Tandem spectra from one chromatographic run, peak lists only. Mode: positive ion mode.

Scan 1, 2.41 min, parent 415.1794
strong (>30%): 121.0385 415.1792
medium (5-30%): 122.0415 304.0869 340.1178 379.1029
weak (<5%): 161.0388 164.0843 326.0812 394.6642

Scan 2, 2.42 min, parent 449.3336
strong (>30%): 132.0771 180.1178 198.1304 265.2144 311.2229
medium (5-30%): 86.0648 199.1349 293.2108 318.2327 336.2422

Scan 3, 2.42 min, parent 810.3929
strong (>30%): 415.1794 415.6811
medium (5-30%): 199.1253 369.2670 416.1818 444.1907 810.3930
weak (<5%): 416.6790 417.1782 557.2786

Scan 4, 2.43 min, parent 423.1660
strong (>30%): 121.0382 423.1662
medium (5-30%): 122.0422 164.0853
weak (<5%): 114.1010 161.0386 395.1487

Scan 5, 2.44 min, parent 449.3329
strong (>30%): 86.0652 132.0765 180.1180 198.1303 265.2139 311.2217
medium (5-30%): 149.0727 199.1343 293.2117 449.3316

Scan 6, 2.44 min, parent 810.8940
strong (>30%): 415.1797 415.6816
medium (5-30%): 142.0617 199.1263 369.2667 416.1809 444.1926 557.2789 810.8955
weak (<5%): 416.6825

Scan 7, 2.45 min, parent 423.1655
strong (>30%): 121.0389 423.1648
medium (5-30%): 122.0411 164.0855 214.0358
weak (<5%): 114.1015 161.0362

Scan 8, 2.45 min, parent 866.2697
strong (>30%): 804.2392 806.2509 864.2606 866.2729
medium (5-30%): 424.0912 770.2780 805.2391 807.2520 808.2529 829.3701

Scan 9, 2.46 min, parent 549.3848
strong (>30%): 404.2707 436.2981 549.3848
medium (5-30%): 405.2723 415.1785 437.3017 517.3604
weak (<5%): 481.3620 518.3598 547.3702

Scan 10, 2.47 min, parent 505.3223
strong (>30%): 195.0807 308.1726 358.2271 390.2552 459.3149 503.3424 505.3219
medium (5-30%): 315.1938 460.3185 464.2933

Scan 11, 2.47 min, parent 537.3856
strong (>30%): 223.1144 255.1428 336.2053 537.3851
medium (5-30%): 224.1179 256.1483 337.2094 368.2332
weak (<5%): 369.2372 535.3693

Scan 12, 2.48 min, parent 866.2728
strong (>30%): 804.2388 806.2496 864.2607 866.2701
medium (5-30%): 424.0896 770.2788 805.2459 807.2514 808.2493 829.3651

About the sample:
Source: Moorena bouillonii
Acquired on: impact HD
Run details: setting: Paracel Islands; extract: dichloromethane-methanol (2:1); latitude and longitude as deposited: 16.85 N, 112.35 E; shrimp association: shrimp; material: cyanobacterial biomass
Title: Moorena bouillonii extracts
MassIVE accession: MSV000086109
